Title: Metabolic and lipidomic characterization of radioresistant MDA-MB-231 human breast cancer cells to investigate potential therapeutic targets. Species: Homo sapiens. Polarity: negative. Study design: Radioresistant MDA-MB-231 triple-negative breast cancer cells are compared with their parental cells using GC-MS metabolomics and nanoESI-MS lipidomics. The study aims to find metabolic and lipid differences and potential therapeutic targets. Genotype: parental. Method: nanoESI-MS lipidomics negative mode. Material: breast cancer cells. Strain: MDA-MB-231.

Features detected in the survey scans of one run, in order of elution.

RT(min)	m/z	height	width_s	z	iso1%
1.82	835.8	6.0e3	1	-	-
1.82	568.1	5.8e3	3	-	-
1.82	508.4	2.5e3	4	-	-
1.82	777.6	2.5e3	2	-	-
1.83	583.4	5.5e3	2	-	-
1.83	511.4	5.2e3	1	-	-
1.83	566.8	3.7e3	10	-	-
1.83	582.5	6.2e3	5	-	-
1.83	608.3	5.9e3	3	-	-
1.83	588.2	5.4e3	8	-	-
1.83	883.5	3.1e3	8	-	-
1.83	812.5	2.6e3	11	-	-
1.83	1039.0	2.4e3	1	-	-
1.83	833.9	2.3e3	2	-	-
1.83	550.9	4.5e3	1	-	-
1.83	550.1	3.7e3	10	-	-
1.83	548.9	2.6e3	5	-	-
1.83	558.5	6.2e3	1	-	-
1.83	588.8	5.3e3	13	-	-
1.83	832.5	2.8e3	6	-	-
1.83	639.2	2.4e3	8	-	-
1.83	569.4	2.4e3	3	-	-
1.83	761.3	5.6e3	6	-	-
1.83	611.9	4.9e3	3	-	-
1.83	818.4	4.7e3	5	-	-
1.83	616.4	3.9e3	3	-	-
1.83	507.2	3.0e3	4	-	-
1.83	510.5	2.9e3	4	-	-
1.83	642.0	2.5e3	4	-	-
1.84	1036.8	2.8e3	7	-	-
1.84	790.5	4.1e3	5	-	-
1.84	590.1	4.3e3	7	-	-
1.84	836.5	4.0e3	2	-	-
1.84	533.1	3.1e3	7	-	-
1.84	1060.6	2.4e3	6	-	-
1.84	1012.6	2.8e3	4	-	-
1.84	784.3	4.4e3	20	-	-
1.84	836.1	3.4e3	4	-	-
1.84	508.3	3.1e3	6	-	-
1.84	567.5	3.0e3	1	-	-
1.84	777.4	2.3e3	6	-	-
1.84	523.0	2.3e3	4	-	-
1.84	621.9	2.3e3	5	-	-
1.85	588.0	4.9e3	7	-	-
1.85	576.3	3.1e3	8	-	-
1.85	634.9	2.8e3	14	-	-
1.85	630.3	2.6e3	7	-	-
1.85	890.5	2.3e3	8	-	-
1.85	806.8	3.4e3	2	-	-
1.85	556.5	3.4e3	1	-	-
1.85	581.9	2.8e3	3	-	-
1.85	1063.9	2.8e3	2	-	-
1.85	1014.5	2.8e3	5	1	57
1.85	557.0	5.1e3	7	-	-
1.85	614.1	4.0e3	8	-	-
1.85	831.4	3.8e3	9	-	-
1.85	864.6	3.5e3	4	-	-
1.85	833.7	3.4e3	6	1	74
1.85	580.8	3.4e3	11	-	-
1.85	748.8	3.0e3	1	-	-
1.85	831.3	2.6e3	2	-	-
1.85	759.6	6.2e3	10	-	-
1.85	538.4	5.5e3	3	-	-
1.85	552.3	3.3e3	9	-	-
1.85	577.2	2.9e3	8	-	-
1.85	864.2	2.8e3	2	-	-
1.85	844.5	2.6e3	4	1	63
1.85	811.2	2.5e3	10	-	-
1.85	844.4	2.4e3	5	-	-
1.86	819.4	3.2e3	5	-	-
1.86	549.7	2.8e3	4	-	-
1.86	783.3	2.4e3	2	-	-
1.86	557.1	4.9e3	4	-	-
1.86	748.3	2.5e3	2	-	-
1.86	1061.3	2.3e3	9	-	-
1.86	596.2	5.0e3	4	-	-
1.86	1067.7	3.0e3	9	-	-
1.86	593.1	2.9e3	4	-	-
1.86	804.7	2.6e3	2	-	-
1.86	861.6	4.7e3	5	-	-
1.86	774.5	3.0e3	7	-	-
1.86	598.3	2.9e3	3	-	-
1.86	507.1	2.8e3	8	-	-
1.86	619.1	2.3e3	8	-	-
1.86	576.0	3.4e3	14	-	-
1.86	626.2	2.4e3	7	-	-
1.87	591.7	2.5e3	6	-	-
1.87	776.6	4.3e3	6	-	-
1.87	1067.0	3.8e3	4	-	-
1.87	631.3	2.7e3	2	-	-
1.87	538.1	6.0e3	11	-	-
1.87	595.0	4.7e3	7	-	-
1.87	592.1	4.6e3	4	-	-
1.87	552.0	3.1e3	4	-	-
1.87	761.3	6.2e3	6	-	-
1.87	863.6	5.8e3	5	-	-
1.87	595.3	5.7e3	5	-	-
1.87	808.8	4.6e3	7	-	-
1.87	577.9	4.4e3	9	-	-
1.87	836.8	3.7e3	1	1	81
1.87	580.1	3.5e3	5	-	-
1.87	805.8	3.3e3	15	-	-
1.87	1062.7	2.9e3	3	1	79
1.87	576.3	2.8e3	4	-	-
1.87	744.6	2.5e3	2	-	-
1.87	812.2	2.5e3	3	-	-
1.87	774.8	2.4e3	2	-	-
1.87	784.7	3.9e3	7	-	-
1.87	1064.8	3.1e3	4	1	101
1.87	832.6	2.9e3	15	-	-
1.87	623.1	2.9e3	7	-	-
1.87	833.9	2.9e3	2	-	-
1.87	842.5	2.6e3	2	-	-
1.87	820.6	2.5e3	3	-	-
1.88	718.6	4.5e3	5	-	-
1.88	607.8	3.7e3	1	-	-
1.88	566.3	6.3e3	2	-	-
1.88	565.8	5.9e3	2	-	-
1.88	579.8	3.1e3	4	-	-
1.88	598.1	2.9e3	8	-	-
1.88	844.4	2.7e3	5	1	85
1.88	762.7	2.4e3	2	-	-
1.88	567.1	4.5e3	10	-	-
1.88	630.6	3.2e3	1	-	-
1.88	580.9	2.9e3	3	-	-
1.88	635.2	2.8e3	6	1	47
1.88	783.3	2.5e3	2	-	-
1.88	721.6	2.4e3	5	-	-
1.88	782.6	2.4e3	2	-	-
1.88	790.4	4.9e3	8	-	-
1.88	888.9	2.8e3	1	-	-
1.88	597.9	2.6e3	9	-	-
1.89	511.3	5.8e3	8	-	-
1.89	581.9	3.7e3	3	-	-
1.89	1065.6	3.1e3	3	-	-
1.89	750.6	3.0e3	9	-	-
1.89	1088.7	2.7e3	6	-	-
1.89	1038.6	2.7e3	7	-	-
1.89	749.5	2.6e3	3	-	-
1.89	859.6	2.4e3	9	-	-
1.89	616.3	4.4e3	2	-	-
1.89	889.6	3.9e3	3	-	-
1.89	719.6	3.2e3	6	-	-
1.89	834.8	2.9e3	2	-	-
1.89	642.1	2.7e3	4	-	-
1.89	640.0	2.7e3	6	-	-
1.89	641.0	2.5e3	8	-	-
1.89	568.3	5.5e3	7	-	-
1.89	761.7	4.3e3	2	-	-
1.89	633.3	3.4e3	2	-	-
1.89	816.5	2.5e3	6	1	78
1.89	806.2	2.4e3	1	-	-
1.89	596.7	3.4e3	3	-	-
1.89	1040.8	3.2e3	4	-	-
1.89	533.5	3.0e3	7	-	-
1.89	1067.1	2.9e3	6	1	85
1.89	1068.7	2.7e3	5	-	-
1.89	549.2	2.7e3	6	-	-
1.89	791.4	2.6e3	7	-	-
1.89	582.4	5.5e3	3	-	-
1.89	608.0	4.6e3	2	-	-
1.89	556.8	4.4e3	4	-	-
1.89	722.6	2.8e3	9	-	-
1.89	620.2	2.5e3	3	-	-
1.89	620.7	2.5e3	1	-	-
1.90	804.3	2.8e3	2	-	-
1.90	583.2	5.8e3	1	-	-
1.90	785.1	4.3e3	2	-	-
1.90	1066.7	4.1e3	8	-	-
1.90	552.2	3.5e3	6	-	-
1.90	819.6	2.8e3	2	-	-
1.90	840.5	2.6e3	4	-	-
1.90	835.6	6.0e3	7	1	70
1.90	508.8	5.5e3	1	-	-
1.90	775.5	3.8e3	2	-	-
1.90	593.0	3.0e3	2	-	-
1.90	913.6	2.9e3	4	-	-
1.90	792.5	2.7e3	10	1	64
1.90	1060.8	2.7e3	3	-	-
1.90	539.3	5.4e3	2	-	-
1.90	538.6	4.8e3	6	-	-
1.90	861.6	4.5e3	5	-	-
1.90	534.3	4.4e3	4	-	-
1.90	888.7	4.0e3	4	-	-
1.90	597.2	3.4e3	8	-	-
1.90	576.3	2.9e3	1	-	-
1.90	630.6	2.5e3	3	-	-
1.90	718.6	5.6e3	4	-	-
1.90	836.5	4.9e3	6	1	49
1.90	864.0	4.5e3	1	-	-
1.90	1040.5	3.3e3	8	-	-
1.91	805.5	3.2e3	6	-	-
1.91	597.0	3.2e3	8	-	-
1.91	557.7	3.0e3	1	-	-
1.91	790.8	2.8e3	1	-	-
1.91	635.3	2.4e3	2	-	-
1.91	538.2	5.8e3	1	-	-
1.91	616.1	5.5e3	6	-	-
1.91	614.2	3.0e3	2	-	-
1.91	631.1	2.8e3	2	-	-
